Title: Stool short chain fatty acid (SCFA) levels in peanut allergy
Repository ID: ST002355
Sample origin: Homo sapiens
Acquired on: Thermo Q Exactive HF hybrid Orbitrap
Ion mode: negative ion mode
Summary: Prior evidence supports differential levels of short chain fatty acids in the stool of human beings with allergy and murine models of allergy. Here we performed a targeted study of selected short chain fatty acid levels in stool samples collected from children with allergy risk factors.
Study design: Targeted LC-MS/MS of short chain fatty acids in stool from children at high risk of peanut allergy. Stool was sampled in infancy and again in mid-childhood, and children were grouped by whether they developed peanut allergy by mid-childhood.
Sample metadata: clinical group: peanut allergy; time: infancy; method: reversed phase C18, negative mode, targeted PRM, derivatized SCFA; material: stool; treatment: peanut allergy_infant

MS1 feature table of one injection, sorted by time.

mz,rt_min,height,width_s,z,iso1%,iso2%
228.960,9.32,1.3e4,10,-,-,-
375.878,9.32,1.2e4,13,-,-,-
401.926,9.32,1.2e4,13,-,-,-
180.899,9.32,1.2e4,7,-,-,-
241.054,9.32,1.1e4,4,-,-,-
232.764,9.32,1.0e4,6,-,-,-
299.919,9.32,2.3e4,15,-,-,-
325.112,9.32,2.1e4,4,-,-,-
198.922,9.32,1.6e4,1,-,-,-
246.936,9.32,1.6e4,3,-,-,-
255.922,9.32,1.5e4,13,-,-,-
229.874,9.32,1.4e4,3,-,-,-
235.862,9.32,1.2e4,3,-,-,-
219.950,9.32,1.1e4,5,-,-,-
183.027,9.32,7.2e3,12,-,-,-
442.894,9.33,2.1e4,14,-,-,-
174.914,9.33,1.5e4,3,-,-,-
154.898,9.33,1.4e4,11,-,-,-
341.161,9.33,1.2e4,5,-,-,-
160.915,9.33,8.5e3,12,-,-,-
318.875,9.33,8.1e3,11,-,-,-
341.143,9.33,2.5e4,13,-,-,-
298.887,9.33,1.1e4,11,-,-,-
155.873,9.33,1.1e4,3,-,-,-
152.034,9.33,9.6e3,8,-,-,-
229.108,9.33,9.0e3,12,-,-,-
181.937,9.33,7.3e3,4,-,-,-
265.031,9.33,7.1e3,10,-,-,-
253.955,9.34,1.1e4,11,-,-,-
162.019,9.34,1.1e4,8,-,-,-
342.948,9.34,1.1e4,11,-,-,-
286.970,9.34,1.0e4,4,-,-,-
239.129,9.34,9.2e3,8,-,-,-
264.909,9.34,7.4e3,4,-,-,-
174.001,9.34,6.9e3,11,-,-,-
234.761,9.34,6.7e3,4,-,-,-
316.906,9.34,6.5e3,8,-,-,-
432.866,9.34,5.9e3,5,-,-,-
381.027,9.34,1.3e4,3,-,-,-
297.901,9.34,1.2e4,12,-,-,-
461.160,9.34,9.7e3,10,-,-,-
339.909,9.34,9.1e3,7,-,-,-
354.040,9.34,9.0e3,2,-,-,-
171.102,9.34,8.9e3,10,-,-,-
363.870,9.34,8.2e3,8,-,-,-
468.897,9.34,7.3e3,11,-,-,-
166.014,9.34,7.2e3,3,-,-,-
179.902,9.34,6.9e3,3,-,-,-
345.902,9.34,5.9e3,4,-,-,-
239.935,9.34,5.6e3,1,-,-,-
449.014,9.35,2.3e4,3,-,-,-
350.097,9.35,1.6e4,3,-,-,-
334.081,9.35,1.4e4,3,-,-,-
334.003,9.35,1.2e4,3,-,-,-
336.001,9.35,1.1e4,2,-,-,-
199.921,9.35,9.9e3,11,-,-,-
182.921,9.35,9.5e3,8,-,-,-
248.909,9.35,8.5e3,4,-,-,-
398.887,9.35,7.9e3,11,-,-,-
473.216,9.35,6.6e3,1,-,-,-
326.136,9.35,5.8e3,1,-,-,-
462.879,9.35,5.6e3,2,-,-,-
433.871,9.35,1.5e4,7,-,-,-
292.909,9.35,9.8e3,10,-,-,-
181.946,9.35,9.4e3,12,-,-,-
338.030,9.35,9.3e3,3,-,-,-
403.879,9.35,9.2e3,11,-,-,-
325.901,9.35,8.8e3,12,-,-,-
390.875,9.35,7.4e3,10,-,-,-
370.998,9.35,7.3e3,2,-,-,-
322.904,9.35,6.5e3,10,-,-,-
154.014,9.35,6.3e3,8,-,-,-
187.873,9.35,6.1e3,6,-,-,-
315.124,9.36,2.7e4,3,-,-,-
250.145,9.36,1.1e4,12,-,-,-
309.880,9.36,9.6e3,11,-,-,-
336.990,9.36,9.3e3,3,-,-,-
292.987,9.36,8.0e3,11,-,-,-
361.872,9.36,1.7e4,14,-,-,-
321.904,9.36,8.9e3,11,-,-,-
323.169,9.36,7.4e3,9,-,-,-
407.188,9.36,7.3e3,10,-,-,-
225.915,9.36,6.5e3,10,-,-,-
180.813,9.36,6.4e3,3,-,-,-
237.897,9.36,6.2e3,4,-,-,-
245.094,9.37,1.3e4,2,-,-,-
307.891,9.37,9.8e3,11,-,-,-
360.969,9.37,6.3e3,3,-,-,-
421.884,9.37,2.6e4,14,-,-,-
436.877,9.37,1.5e4,13,-,-,-
201.113,9.37,1.0e4,12,-,-,-
180.929,9.37,6.8e3,2,-,-,-
313.112,9.37,6.3e3,3,-,-,-
182.977,9.38,1.3e4,12,-,-,-
224.921,9.38,1.2e4,11,-,-,-
156.924,9.38,1.0e4,12,-,-,-
273.171,9.38,9.8e3,4,-,-,-
324.943,9.38,9.7e3,11,-,-,-
154.990,9.38,8.8e3,10,-,-,-
388.891,9.38,7.0e3,11,-,-,-
358.141,9.38,6.8e3,11,-,-,-
196.894,9.38,6.2e3,4,-,-,-
317.892,9.38,5.8e3,10,-,-,-
462.094,9.38,1.0e4,3,-,-,-
233.947,9.38,9.0e3,5,-,-,-
429.860,9.38,8.6e3,11,-,-,-
305.918,9.38,7.7e3,11,-,-,-
228.994,9.38,5.8e3,3,-,-,-
210.983,9.38,5.5e3,6,-,-,-
213.022,9.39,7.9e3,11,-,-,-
223.902,9.39,7.2e3,11,-,-,-
263.889,9.39,6.4e3,9,-,-,-
426.117,9.39,2.9e4,3,1,19,-
469.227,9.39,2.3e4,3,1,28,-
343.122,9.39,2.3e4,13,-,-,-
217.928,9.39,1.7e4,3,-,-,-
271.155,9.39,1.1e4,4,-,-,-
255.822,9.39,1.0e4,10,-,-,-
489.113,9.39,1.0e4,2,-,-,-
208.061,9.39,9.1e3,11,-,-,-
282.937,9.39,6.8e3,10,-,-,-
150.946,9.39,6.8e3,11,-,-,-
215.930,9.40,1.6e4,3,-,-,-
160.935,9.40,1.4e4,13,-,-,-
324.882,9.40,7.5e3,11,-,-,-
243.124,9.40,6.0e3,9,-,-,-
205.839,9.40,3.0e4,11,-,-,-
327.127,9.40,2.1e4,8,1,24,-
261.892,9.40,8.2e3,10,-,-,-
438.874,9.40,7.6e3,8,-,-,-
321.157,9.41,2.9e4,3,-,-,-
187.934,9.41,8.0e3,12,-,-,-
159.981,9.41,7.9e3,11,-,-,-
325.862,9.41,1.0e4,11,-,-,-
267.848,9.41,9.9e3,12,-,-,-
323.900,9.41,7.3e3,11,-,-,-
386.863,9.41,7.1e3,7,-,-,-
207.836,9.42,3.0e4,11,-,-,-
425.162,9.42,2.4e4,4,-,-,-
339.164,9.42,7.0e3,8,-,-,-
185.006,9.42,5.7e3,9,-,-,-
152.924,9.43,1.6e4,12,-,-,-
248.919,9.43,1.4e4,12,-,-,-
293.885,9.43,1.2e4,12,-,-,-
332.077,9.43,1.2e4,3,-,-,-
174.914,9.43,1.1e4,4,-,-,-
379.120,9.43,1.0e4,11,-,-,-
209.833,9.43,1.0e4,11,-,-,-
257.819,9.43,9.4e3,11,-,-,-
235.862,9.43,8.0e3,6,-,-,-
180.929,9.43,6.6e3,5,-,-,-
157.086,9.43,5.9e3,7,-,-,-
467.055,9.43,5.8e3,2,-,-,-
181.937,9.43,5.6e3,6,-,-,-
445.073,9.43,2.1e4,3,-,-,-
345.902,9.43,5.8e3,2,-,-,-
197.923,9.44,1.7e4,13,-,-,-
312.136,9.44,1.1e4,12,-,-,-
435.044,9.44,6.2e3,2,-,-,-
265.911,9.44,1.5e4,11,-,-,-
265.890,9.44,1.4e4,11,-,-,-
428.979,9.44,6.2e3,2,-,-,-
309.857,9.45,7.6e3,11,-,-,-
301.918,9.45,1.4e4,11,-,-,-
247.924,9.45,1.2e4,12,-,-,-
193.932,9.45,6.0e3,5,-,-,-
266.924,9.45,1.8e4,14,-,-,-
274.960,9.45,7.2e3,10,-,-,-
171.027,9.45,6.2e3,10,-,-,-
337.889,9.45,5.9e3,3,-,-,-
217.865,9.46,2.2e4,11,-,-,-
163.897,9.46,2.1e4,11,-,-,-
431.132,9.46,1.5e4,3,-,-,-
329.839,9.46,1.1e4,11,-,-,-
333.898,9.46,8.6e3,11,-,-,-
171.831,9.46,6.1e3,2,-,-,-
234.158,9.46,5.6e3,6,-,-,-
264.909,9.46,5.5e3,3,-,-,-
167.836,9.46,1.8e4,9,-,-,-
169.833,9.46,1.5e4,8,-,-,-
322.887,9.46,1.2e4,13,-,-,-
215.868,9.47,3.2e4,14,-,-,-
349.938,9.47,2.7e4,13,-,-,-
241.882,9.47,1.1e4,11,-,-,-
237.897,9.47,5.7e3,4,-,-,-
464.879,9.47,7.4e3,9,-,-,-
397.206,9.47,6.3e3,2,-,-,-
262.912,9.48,2.8e4,14,-,-,-
383.208,9.48,1.4e4,3,-,-,-
345.171,9.48,7.7e3,3,-,-,-
255.124,9.48,5.7e3,5,-,-,-
277.907,9.48,5.5e3,2,-,-,-
265.851,9.48,1.4e4,11,-,-,-
368.087,9.48,1.3e4,2,-,-,-
336.076,9.48,8.9e3,2,-,-,-
235.862,9.48,7.7e3,5,-,-,-
170.832,9.48,6.4e3,9,-,-,-
199.097,9.48,5.9e3,6,-,-,-
297.062,9.48,5.7e3,3,-,-,-
363.095,9.49,1.0e4,3,-,-,-
337.202,9.49,1.0e4,4,-,-,-
396.990,9.49,6.1e3,2,-,-,-
355.122,9.49,2.4e4,4,-,-,-
302.899,9.50,1.7e4,13,-,-,-
420.841,9.50,1.0e4,11,-,-,-
181.016,9.50,7.9e3,12,-,-,-
297.244,9.50,7.5e3,5,-,-,-
290.874,9.50,7.1e3,8,-,-,-
193.932,9.50,5.6e3,2,-,-,-
439.141,9.50,1.5e4,4,-,-,-
437.276,9.50,8.4e3,3,-,-,-
156.894,9.50,8.3e3,11,-,-,-
329.160,9.50,8.2e3,4,-,-,-
287.906,9.50,7.0e3,5,-,-,-
340.203,9.51,1.3e4,13,-,-,-
227.129,9.51,1.3e4,3,-,-,-
157.050,9.51,9.2e3,11,-,-,-
469.913,9.51,8.4e3,11,-,-,-
328.167,9.51,8.0e3,4,-,-,-
405.060,9.51,5.9e3,2,-,-,-
332.922,9.52,1.4e4,14,-,-,-
294.915,9.52,1.1e4,11,-,-,-
359.871,9.52,1.0e4,12,-,-,-
218.970,9.52,9.1e3,12,-,-,-
180.930,9.52,7.7e3,5,-,-,-
170.985,9.52,1.3e4,13,-,-,-
235.944,9.52,2.6e4,13,-,-,-
252.916,9.52,2.6e4,15,-,-,-
442.004,9.52,2.1e4,5,-,-,-
355.171,9.52,1.7e4,4,-,-,-
375.098,9.54,2.7e4,5,-,-,-
321.047,9.54,2.4e4,4,-,-,-
226.918,9.54,1.9e4,4,-,-,-
303.116,9.54,3.1e4,5,-,-,-
365.985,9.54,2.6e4,5,-,-,-
339.048,9.54,2.1e4,5,-,-,-
370.887,9.54,2.1e4,5,-,-,-
277.015,9.54,2.1e4,4,-,-,-
369.081,9.54,2.1e4,3,-,-,-
253.145,9.54,2.0e4,4,-,-,-
225.143,9.54,1.7e4,4,-,-,-
343.906,9.55,2.5e4,4,-,-,-
278.094,9.55,2.5e4,4,-,-,-
362.941,9.55,2.4e4,4,-,-,-
173.118,9.55,2.2e4,6,-,-,-
462.880,9.55,1.5e4,5,-,-,-
232.935,9.56,2.6e4,5,-,-,-
152.046,9.56,2.5e4,5,-,-,-
380.051,9.56,2.5e4,4,-,-,-
239.632,9.56,2.4e4,3,-,-,-
376.014,9.56,2.4e4,5,-,-,-
298.152,9.56,2.2e4,4,-,-,-
319.049,9.56,2.1e4,6,-,-,-
299.132,9.56,1.8e4,5,-,-,-
174.914,9.56,1.7e4,6,-,-,-
208.934,9.56,1.7e4,17,-,-,-
176.951,9.56,1.7e4,4,-,-,-
154.995,9.56,1.6e4,5,-,-,-
185.081,9.56,1.3e4,3,-,-,-
409.036,9.56,3.0e4,4,-,-,-
228.963,9.56,2.1e4,2,-,-,-
334.911,9.56,1.6e4,6,-,-,-
199.936,9.56,1.5e4,6,-,-,-
272.081,9.57,3.2e4,3,-,-,-
222.088,9.57,1.8e4,16,-,-,-
440.889,9.58,1.6e4,19,-,-,-
216.937,9.58,2.1e4,2,-,-,-
281.137,9.58,2.0e4,2,-,-,-
358.178,9.58,1.4e4,4,-,-,-
235.861,9.58,1.2e4,2,-,-,-
213.022,9.59,8.3e3,6,-,-,-
257.103,9.59,9.1e3,7,-,-,-
294.915,9.59,8.5e3,9,-,-,-
222.886,9.59,8.0e3,14,-,-,-
329.233,9.60,2.7e4,3,-,-,-
379.120,9.60,1.7e4,4,-,-,-
219.950,9.60,9.7e3,5,-,-,-
297.244,9.60,1.4e4,3,-,-,-
174.996,9.60,1.3e4,2,-,-,-
156.924,9.60,9.3e3,13,-,-,-
181.016,9.60,8.2e3,3,-,-,-
386.863,9.60,8.0e3,17,-,-,-
204.966,9.60,7.9e3,2,-,-,-
180.923,9.60,7.7e3,7,-,-,-
329.143,9.60,7.3e3,59,-,-,-
180.812,9.60,6.5e3,1,-,-,-
353.143,9.60,6.0e3,5,-,-,-
163.940,9.60,8.2e3,9,-,-,-
154.990,9.60,7.7e3,49,-,-,-
234.761,9.60,7.5e3,2,-,-,-
363.870,9.60,7.0e3,41,-,-,-
284.925,9.60,6.9e3,34,-,-,-
444.891,9.61,8.2e3,10,-,-,-
488.829,9.61,6.3e3,7,-,-,-
266.131,9.61,1.3e4,2,-,-,-
207.976,9.61,8.6e3,52,-,-,-
290.874,9.61,8.6e3,46,-,-,-
388.879,9.61,7.4e3,3,-,-,-
190.888,9.61,5.5e3,1,-,-,-
242.176,9.62,7.7e3,24,-,-,-
324.943,9.62,7.2e3,9,-,-,-
356.924,9.62,6.2e3,24,-,-,-
287.906,9.62,5.7e3,12,-,-,-
469.227,9.62,2.0e4,3,1,31,-
225.915,9.62,7.0e3,4,-,-,-
353.201,9.62,5.9e3,3,-,-,-
355.122,9.63,2.2e4,6,-,-,-
339.909,9.63,8.6e3,41,-,-,-
315.833,9.63,6.2e3,2,-,-,-
360.858,9.63,5.8e3,2,-,-,-
174.914,9.63,1.3e4,4,-,-,-
235.861,9.63,9.4e3,4,-,-,-
180.929,9.64,6.8e3,4,-,-,-
159.981,9.64,6.5e3,8,-,-,-
363.125,9.64,5.7e3,2,-,-,-
343.894,9.64,5.6e3,2,-,-,-
323.150,9.64,8.9e3,4,-,-,-
309.132,9.64,6.0e3,5,-,-,-
279.085,9.64,5.6e3,7,-,-,-
185.006,9.64,7.4e3,25,-,-,-
385.939,9.64,5.5e3,2,-,-,-
197.154,9.65,9.9e3,9,-,-,-
308.156,9.65,7.8e3,8,-,-,-
242.148,9.65,9.6e3,10,-,-,-
269.140,9.65,6.8e3,5,-,-,-
254.921,9.65,6.6e3,5,-,-,-
277.906,9.65,5.5e3,5,-,-,-
307.105,9.66,9.5e3,3,-,-,-
166.926,9.66,6.9e3,2,-,-,-
254.906,9.66,6.4e3,8,-,-,-
171.019,9.66,5.5e3,5,-,-,-
174.996,9.67,1.3e4,7,-,-,-
261.099,9.67,1.2e4,3,-,-,-
345.156,9.67,1.2e4,5,-,-,-
277.184,9.67,1.2e4,46,-,-,-
182.988,9.67,7.2e3,18,-,-,-
468.897,9.67,6.2e3,5,-,-,-
275.906,9.67,6.1e3,29,-,-,-
297.244,9.67,1.3e4,3,-,-,-
171.980,9.67,9.9e3,4,-,-,-
248.900,9.67,8.3e3,12,-,-,-
239.058,9.69,7.3e3,4,-,-,-
171.831,9.69,7.2e3,9,-,-,-
249.905,9.69,6.6e3,6,-,-,-
224.883,9.69,5.5e3,9,-,-,-
174.914,9.70,1.3e4,6,-,-,-
371.190,9.70,1.1e4,4,-,-,-
235.862,9.70,9.6e3,6,-,-,-
243.124,9.70,5.7e3,10,-,-,-
264.909,9.70,5.6e3,12,-,-,-
299.160,9.70,2.6e4,12,-,-,-
237.077,9.70,7.5e3,2,-,-,-
379.234,9.71,5.5e3,9,-,-,-
297.247,9.71,1.1e4,2,-,-,-
228.994,9.71,5.7e3,15,-,-,-
215.092,9.71,5.6e3,7,-,-,-
477.113,9.72,1.3e4,3,-,-,-
443.152,9.72,8.7e3,2,-,-,-
156.894,9.72,6.2e3,11,-,-,-
171.102,9.72,6.8e3,65,-,-,-
385.169,9.72,6.7e3,9,-,-,-
286.970,9.72,6.7e3,26,-,-,-
345.902,9.72,5.4e3,2,-,-,-
318.092,9.73,3.0e4,3,1,21,-
478.106,9.73,2.3e4,3,-,-,-
325.166,9.73,7.9e3,11,-,-,-
339.077,9.73,7.1e3,3,-,-,-
199.097,9.73,6.2e3,25,-,-,-
181.086,9.73,1.2e4,10,-,-,-
180.929,9.74,7.1e3,10,-,-,-
336.157,9.74,6.4e3,3,-,-,-
378.069,9.75,6.2e3,2,-,-,-
398.887,9.75,6.2e3,10,-,-,-
297.061,9.76,1.3e4,6,-,-,-
299.160,9.76,2.3e4,4,-,-,-
479.133,9.76,8.1e3,3,-,-,-
288.953,9.76,7.3e3,43,-,-,-
234.158,9.76,6.1e3,11,-,-,-
431.229,9.77,7.3e3,2,-,-,-
172.829,9.77,5.6e3,3,-,-,-
471.243,9.77,1.2e4,3,-,-,-
297.246,9.78,1.1e4,4,-,-,-
204.956,9.78,5.9e3,14,-,-,-
227.129,9.78,1.3e4,4,-,-,-
171.831,9.78,8.7e3,3,-,-,-
411.146,9.79,8.0e3,5,-,-,-
297.117,9.79,6.2e3,5,-,-,-
192.041,9.79,1.6e4,3,-,-,-
285.171,9.79,6.7e3,5,-,-,-
382.862,9.79,5.4e3,8,-,-,-
174.914,9.80,1.2e4,4,-,-,-
297.062,9.80,1.4e4,5,-,-,-
235.861,9.80,9.5e3,4,-,-,-
379.120,9.80,6.6e3,7,-,-,-
160.915,9.81,6.9e3,23,-,-,-
360.173,9.81,8.5e3,3,-,-,-
285.048,9.81,9.4e3,2,-,-,-
463.139,9.81,5.7e3,5,-,-,-
469.227,9.82,5.7e3,2,-,-,-
283.101,9.82,5.7e3,3,-,-,-
